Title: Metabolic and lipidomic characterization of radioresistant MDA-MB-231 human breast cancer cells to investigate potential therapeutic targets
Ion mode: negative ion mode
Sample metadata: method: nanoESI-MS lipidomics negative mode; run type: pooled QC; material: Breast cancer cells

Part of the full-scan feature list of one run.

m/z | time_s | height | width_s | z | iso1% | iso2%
834.2 | 63 | 1.9e3 | 0 | 1 | 80 | -
606.6 | 63 | 1.9e3 | 1 | - | - | -
538.9 | 63 | 1.8e3 | 1 | 1 | 57 | -
608.5 | 63 | 1.8e3 | 1 | 1 | 58 | -
561.4 | 63 | 1.8e3 | 1 | - | - | -
810.1 | 63 | 1.8e3 | 1 | 1 | 63 | -
616.0 | 63 | 1.7e3 | 0 | 1 | 55 | -
539.1 | 63 | 1.7e3 | 1 | 1 | 16 | -
534.3 | 63 | 1.7e3 | 1 | - | - | -
632.1 | 63 | 1.7e3 | 1 | - | - | -
1067.5 | 63 | 1.7e3 | 1 | 1 | 72 | -
583.7 | 63 | 1.7e3 | 1 | - | - | -
863.6 | 63 | 1.6e3 | 0 | 1 | 41 | -
809.8 | 63 | 1.6e3 | 1 | 1 | 68 | 19
538.6 | 63 | 1.6e3 | 2 | - | - | -
835.7 | 63 | 1.6e3 | 1 | 1 | 50 | -
607.9 | 63 | 1.6e3 | 1 | - | - | -
612.6 | 63 | 1.6e3 | 1 | - | - | -
592.3 | 63 | 1.6e3 | 1 | - | - | -
757.6 | 63 | 1.6e3 | 1 | - | - | -
747.3 | 63 | 1.6e3 | 1 | 1 | 66 | -
805.5 | 63 | 1.6e3 | 1 | 1 | 80 | -
568.1 | 63 | 1.5e3 | 1 | 1 | 16 | -
833.7 | 63 | 1.5e3 | 1 | 1 | 70 | -
561.9 | 63 | 1.5e3 | 1 | - | - | -
560.7 | 63 | 1.5e3 | 1 | - | - | -
615.1 | 63 | 1.5e3 | 1 | - | - | -
509.1 | 63 | 1.5e3 | 1 | 1 | 48 | -
561.6 | 63 | 1.5e3 | 1 | - | - | -
558.4 | 63 | 1.5e3 | 1 | 1 | 41 | -
591.9 | 63 | 1.5e3 | 1 | - | - | -
508.8 | 63 | 1.5e3 | 1 | 1 | 49 | -
608.2 | 63 | 1.5e3 | 1 | - | - | -
511.1 | 63 | 1.5e3 | 1 | - | - | -
863.3 | 63 | 1.5e3 | 1 | 1 | 40 | -
539.6 | 63 | 1.5e3 | 1 | - | - | -
783.5 | 63 | 1.4e3 | 1 | - | - | -
784.1 | 63 | 1.4e3 | 1 | - | - | -
559.7 | 63 | 1.4e3 | 1 | - | - | -
886.4 | 63 | 1.4e3 | 1 | 1 | 52 | 19
784.5 | 63 | 1.4e3 | 1 | - | - | -
538.4 | 63 | 1.4e3 | 1 | - | - | -
810.7 | 63 | 1.3e3 | 1 | 1 | 23 | -
590.2 | 63 | 1.3e3 | 1 | 1 | 50 | -
1064.3 | 63 | 1.3e3 | 1 | 1 | 76 | -
578.1 | 63 | 1.3e3 | 1 | - | - | -
1067.0 | 63 | 1.3e3 | 1 | 1 | 47 | -
832.8 | 63 | 1.3e3 | 1 | - | - | -
1064.7 | 63 | 1.3e3 | 1 | 1 | 88 | -
758.6 | 63 | 1.3e3 | 2 | - | - | -
580.0 | 63 | 1.3e3 | 2 | - | - | -
1066.3 | 63 | 1.2e3 | 1 | 1 | 41 | -
558.1 | 63 | 1.2e3 | 1 | 1 | 51 | -
580.8 | 63 | 1.2e3 | 1 | - | - | -
832.4 | 63 | 1.2e3 | 0 | 1 | 74 | -
551.9 | 63 | 1.2e3 | 1 | - | - | -
835.2 | 63 | 1.2e3 | 1 | - | - | -
594.8 | 63 | 1.2e3 | 1 | - | - | -
592.1 | 63 | 1.2e3 | 1 | - | - | -
588.6 | 63 | 1.2e3 | 1 | - | - | -
607.5 | 63 | 1.2e3 | 1 | - | - | -
1069.1 | 63 | 1.2e3 | 2 | - | - | -
552.1 | 63 | 1.2e3 | 1 | - | - | -
615.4 | 63 | 1.2e3 | 1 | - | - | -
556.9 | 63 | 1.2e3 | 1 | 1 | 28 | -
533.3 | 63 | 1.2e3 | 1 | - | - | -
550.7 | 63 | 1.2e3 | 1 | - | - | -
609.4 | 63 | 1.2e3 | 1 | - | - | -
806.3 | 63 | 1.2e3 | 1 | - | - | -
613.6 | 63 | 1.2e3 | 1 | - | - | -
805.9 | 63 | 1.1e3 | 2 | 1 | 80 | -
510.4 | 63 | 1.1e3 | 2 | - | - | -
614.3 | 63 | 1.1e3 | 2 | - | - | -
581.9 | 63 | 1.1e3 | 2 | - | - | -
556.2 | 63 | 1.1e3 | 1 | 1 | 35 | -
836.2 | 63 | 1.1e3 | 1 | - | - | -
556.6 | 63 | 1.1e3 | 1 | 1 | 29 | -
631.8 | 63 | 1.1e3 | 1 | 1 | 36 | -
554.9 | 63 | 1.1e3 | 1 | - | - | -
557.6 | 63 | 1.1e3 | 1 | - | - | -
579.8 | 63 | 1.1e3 | 2 | - | - | -
630.3 | 63 | 1.1e3 | 0 | 1 | 33 | -
616.6 | 63 | 1.1e3 | 1 | - | - | -
532.8 | 63 | 1.1e3 | 2 | - | - | -
774.4 | 63 | 1.1e3 | 1 | 1 | 48 | -
838.4 | 63 | 1.1e3 | 1 | 1 | 23 | -
560.3 | 63 | 1.1e3 | 1 | - | - | -
595.8 | 63 | 1.1e3 | 1 | 1 | 53 | -
593.2 | 63 | 1.1e3 | 1 | - | - | -
559.4 | 63 | 1.0e3 | 1 | - | - | -
606.3 | 63 | 1.0e3 | 1 | - | - | -
581.3 | 63 | 1.0e3 | 1 | - | - | -
832.2 | 63 | 1.0e3 | 1 | - | - | -
631.1 | 63 | 1.0e3 | 1 | - | - | -
634.5 | 63 | 1.0e3 | 1 | - | - | -
1040.7 | 63 | 1.0e3 | 1 | 1 | 31 | -
510.8 | 63 | 1.0e3 | 1 | - | - | -
831.3 | 63 | 9.9e2 | 1 | - | - | -
576.9 | 63 | 9.8e2 | 2 | - | - | -
883.5 | 63 | 9.8e2 | 2 | - | - | -
589.5 | 63 | 9.7e2 | 1 | - | - | -
1039.8 | 63 | 9.6e2 | 0 | 1 | 78 | -
1082.8 | 63 | 9.6e2 | 2 | 1 | 28 | -
552.4 | 63 | 9.6e2 | 1 | - | - | -
782.1 | 63 | 9.6e2 | 2 | 1 | 63 | -
606.0 | 63 | 9.6e2 | 1 | - | - | -
626.2 | 63 | 9.6e2 | 1 | 1 | 21 | -
640.7 | 63 | 9.6e2 | 1 | 1 | 67 | -
818.5 | 63 | 9.5e2 | 1 | 1 | 62 | -
812.3 | 63 | 9.4e2 | 1 | 1 | 69 | -
831.1 | 63 | 9.4e2 | 1 | - | - | -
641.9 | 63 | 9.4e2 | 1 | 1 | 67 | -
815.0 | 63 | 9.3e2 | 1 | - | - | -
577.6 | 63 | 9.3e2 | 2 | - | - | -
579.2 | 63 | 9.2e2 | 2 | - | - | -
636.9 | 63 | 9.2e2 | 1 | - | - | -
624.3 | 63 | 9.0e2 | 1 | - | - | -
579.0 | 63 | 9.0e2 | 1 | - | - | -
605.1 | 63 | 9.0e2 | 1 | - | - | -
640.2 | 63 | 8.9e2 | 1 | - | - | -
1039.5 | 63 | 8.9e2 | 1 | - | - | -
831.9 | 63 | 8.9e2 | 1 | - | - | -
640.0 | 63 | 8.8e2 | 1 | - | - | -
805.2 | 63 | 8.8e2 | 0 | - | - | -
1036.8 | 63 | 8.8e2 | 1 | - | - | -
599.2 | 63 | 8.8e2 | 1 | - | - | -
580.5 | 63 | 8.6e2 | 1 | - | - | -
1042.1 | 63 | 8.5e2 | 1 | 1 | 41 | -
633.5 | 63 | 8.5e2 | 1 | - | - | -
577.8 | 63 | 8.3e2 | 1 | - | - | -
600.1 | 63 | 8.3e2 | 1 | - | - | -
552.8 | 63 | 8.2e2 | 2 | - | - | -
600.5 | 63 | 8.1e2 | 1 | - | - | -
551.4 | 63 | 8.0e2 | 1 | - | - | -
614.8 | 63 | 8.0e2 | 2 | - | - | -
804.5 | 63 | 8.0e2 | 1 | 1 | 70 | -
617.4 | 63 | 8.0e2 | 1 | 1 | 25 | -
1061.4 | 63 | 8.0e2 | 1 | 1 | 106 | -
656.2 | 63 | 8.0e2 | 1 | 1 | 32 | -
792.4 | 63 | 7.9e2 | 2 | - | - | -
865.4 | 63 | 7.8e2 | 2 | - | - | -
814.5 | 63 | 7.8e2 | 1 | - | - | -
618.0 | 63 | 7.8e2 | 1 | 1 | 26 | -
533.9 | 63 | 7.7e2 | 1 | - | - | -
627.1 | 63 | 7.7e2 | 1 | - | - | -
533.7 | 63 | 7.7e2 | 1 | - | - | -
1071.4 | 63 | 7.6e2 | 2 | - | - | -
589.8 | 63 | 7.6e2 | 2 | - | - | -
620.7 | 63 | 7.6e2 | 1 | - | - | -
635.7 | 63 | 7.6e2 | 1 | - | - | -
550.3 | 63 | 7.6e2 | 1 | 1 | 58 | -
830.6 | 63 | 7.5e2 | 2 | - | - | -
1062.2 | 63 | 7.5e2 | 1 | 1 | 83 | -
861.7 | 63 | 7.5e2 | 0 | 1 | 85 | -
568.4 | 63 | 7.5e2 | 2 | - | - | -
581.6 | 63 | 7.5e2 | 2 | - | - | -
874.5 | 63 | 7.5e2 | 1 | - | - | -
816.4 | 63 | 7.4e2 | 2 | - | - | -
1055.6 | 63 | 7.4e2 | 1 | - | - | -
599.8 | 63 | 7.3e2 | 1 | - | - | -
625.7 | 63 | 7.3e2 | 1 | - | - | -
576.7 | 63 | 7.3e2 | 1 | - | - | -
600.8 | 63 | 7.3e2 | 1 | - | - | -
578.6 | 63 | 7.2e2 | 1 | - | - | -
750.5 | 63 | 7.1e2 | 2 | - | - | -
507.2 | 63 | 7.1e2 | 2 | - | - | -
818.2 | 63 | 7.1e2 | 1 | 1 | 82 | -
1014.3 | 63 | 7.1e2 | 1 | - | - | -
576.1 | 63 | 7.1e2 | 1 | 1 | 46 | -
1034.5 | 63 | 7.0e2 | 1 | - | - | -
1085.5 | 63 | 7.0e2 | 1 | - | - | -
719.5 | 63 | 7.0e2 | 1 | - | - | -
569.4 | 63 | 7.0e2 | 2 | - | - | -
649.0 | 63 | 7.0e2 | 1 | - | - | -
1065.1 | 63 | 6.9e2 | 1 | - | - | -
636.0 | 63 | 6.9e2 | 1 | - | - | -
1045.1 | 63 | 6.9e2 | 1 | - | - | -
776.4 | 63 | 6.9e2 | 2 | - | - | -
1082.1 | 63 | 6.9e2 | 1 | - | - | -
746.5 | 63 | 6.8e2 | 0 | - | - | -
1043.5 | 63 | 6.8e2 | 2 | 1 | 42 | 29
634.7 | 63 | 6.7e2 | 1 | - | - | -
1041.4 | 63 | 6.6e2 | 0 | 1 | 91 | -
718.4 | 63 | 6.6e2 | 1 | - | - | -
820.5 | 63 | 6.6e2 | 1 | - | - | -
590.5 | 63 | 6.6e2 | 1 | - | - | -
641.2 | 63 | 6.5e2 | 1 | - | - | -
1088.8 | 63 | 6.5e2 | 1 | - | - | -
508.3 | 63 | 6.5e2 | 1 | - | - | -
506.9 | 63 | 6.4e2 | 2 | 1 | 34 | -
644.1 | 63 | 6.4e2 | 1 | - | - | -
1037.5 | 63 | 6.4e2 | 0 | - | - | -
732.1 | 63 | 6.3e2 | 1 | - | - | -
621.4 | 63 | 6.3e2 | 1 | - | - | -
756.5 | 63 | 6.3e2 | 1 | - | - | -
823.5 | 63 | 6.3e2 | 1 | 1 | 36 | -
1055.2 | 63 | 6.3e2 | 1 | 1 | 96 | -
630.0 | 63 | 6.3e2 | 1 | - | - | -
913.5 | 63 | 6.2e2 | 0 | - | - | -
547.6 | 63 | 6.2e2 | 1 | - | - | -
